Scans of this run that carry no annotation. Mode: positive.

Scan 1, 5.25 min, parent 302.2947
strong (>30%): 302.2958
medium (5-30%): 84.9305 130.9814 134.8528 152.9237 155.0158 178.8680 181.0973 194.8415 200.9871 211.0352 213.1076 232.9800 239.8697 245.8729 258.8839 284.2811
weak (<5%): 141.9996 186.8029 244.8866 254.0271 261.9664

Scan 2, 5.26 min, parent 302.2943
strong (>30%): 302.2955
medium (5-30%): 106.0603 107.0613 118.9658 123.0552 127.0161 138.9788 157.9654 167.9714 180.0129 192.8573 207.1244 225.9830 236.9753 245.8959 250.8997 266.2079 267.8840 268.2451 269.9666 273.1020 276.9872 277.8261
weak (<5%): 110.9467 154.9420 202.8572

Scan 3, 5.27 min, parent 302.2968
strong (>30%): 302.2938
medium (5-30%): 97.0360 115.9717 121.0394 130.9797 135.0560 140.9885 152.9972 165.0392 184.9725 190.0406 193.1021 204.8750 210.0384 225.0925 234.1414 243.1153 262.8425 262.8670 297.9168
weak (<5%): 84.9332 159.0382 179.0326 180.9100 181.0664 224.9540 239.8559 284.2813

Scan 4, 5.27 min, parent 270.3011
strong (>30%): 270.2996
medium (5-30%): 80.9155 83.0429 95.0239 115.0291 123.0902 133.0748 137.0704 149.1081 161.0718 174.8918 183.9058 188.2040 191.0140 194.0824 197.0599 211.1124 212.1152 220.9939 239.0930 254.2130 254.8933 258.9773 265.9540

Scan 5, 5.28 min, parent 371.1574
strong (>30%): 123.0516 123.0958 131.0634 137.0792 151.9770 155.0154 171.0828 174.0050 193.9028 194.8383 198.8324 199.9233 201.0417 211.1369 243.1861 251.9713 252.0275 256.8691 268.2553 279.1082 298.9732 299.1678 323.0271 335.1717 337.2708 349.9952 369.1332 371.1564

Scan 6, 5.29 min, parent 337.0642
strong (>30%): 337.0665
medium (5-30%): 84.9307 138.9831 139.0556 156.8924 156.9989 163.0523 165.0339 168.9637 169.0310 217.0632 221.0952 228.1904 243.9392 259.1663 268.9264 270.9129 275.1922 275.9960 276.8788 278.8206 290.1933 292.8507 307.0545 317.2493 320.8545 335.1126 335.2205

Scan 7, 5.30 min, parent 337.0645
strong (>30%): 337.0665
medium (5-30%): 97.0359 111.0553 117.9698 134.9762 158.9042 169.0245 223.1134 229.0911 244.8974 256.3159 259.0827 294.9174 315.9315 331.8910 335.2141
weak (<5%): 188.8898 207.0143 209.2017 228.8905 235.0276 248.8221 253.8902 276.8762 295.1852 297.8409 306.9749 310.9646

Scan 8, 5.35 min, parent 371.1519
strong (>30%): 82.9145 136.8916 151.1134 152.8725 177.0415 190.8877 212.8960 227.9108 232.9093 237.0958 240.9751 242.8802 247.1969 259.1820 271.1588 286.0823 292.9323 313.9081 320.0785 328.9887 332.9265 344.0337 346.2133 348.9947 356.2465 356.9521 368.9426 369.2094

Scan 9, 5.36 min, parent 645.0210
strong (>30%): 258.9131 606.9657 645.0135
medium (5-30%): 93.0395 120.9109 127.0105 134.8757 136.9047 156.9973 237.1251 266.9126 287.9737 365.1277 404.7592 416.7315 427.2752 432.9833 499.0366 545.8575 559.1523 561.6340 565.9964 573.8513 585.7661 587.0674 593.0168 618.7287 643.3222

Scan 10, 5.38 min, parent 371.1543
strong (>30%): 120.9578 145.0774 152.9267 165.9191 171.0138 195.0821 229.9037 248.8831 248.9791 269.9223 272.9646 278.9318 283.0001 287.0841 296.9643 299.9814 316.3645 319.6897 327.2137 329.1821 332.8747 333.0501 335.2054 338.9360 342.2262 346.2054 355.2017 360.0016

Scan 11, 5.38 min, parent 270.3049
strong (>30%): 82.9208 83.0516 96.0618 112.9652 143.0856 144.9042 150.9930 157.0304 158.1649 163.0856 176.9859 186.1994 194.8313 195.0466 213.0520 218.8576 228.9829 232.9367 233.1686 248.8831 251.9092 257.9440

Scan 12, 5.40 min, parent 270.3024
strong (>30%): 270.3032
medium (5-30%): 186.2024
weak (<5%): 102.1001 114.1012 134.9846 139.0502 154.1107 160.0989 167.0884 169.9187 171.0065 183.9142 184.8761 188.8924 191.9162 200.2158 204.8965 204.9158 213.1483 217.0555 222.9033 227.8820 229.0627 230.9917 233.9407 241.9310 247.8803 254.2353

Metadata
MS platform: maXis
Study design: Evaluation of a fecal sampling kit by LC-MS, comparing swab storage solutions of 95% versus 100% ethanol. Kit components (swabs, solutions) and solvents were run as blanks alongside human fecal swab samples.
Sample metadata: run type: blank
Dataset: 20200205 FecalKit LCMS Evaluation
MassIVE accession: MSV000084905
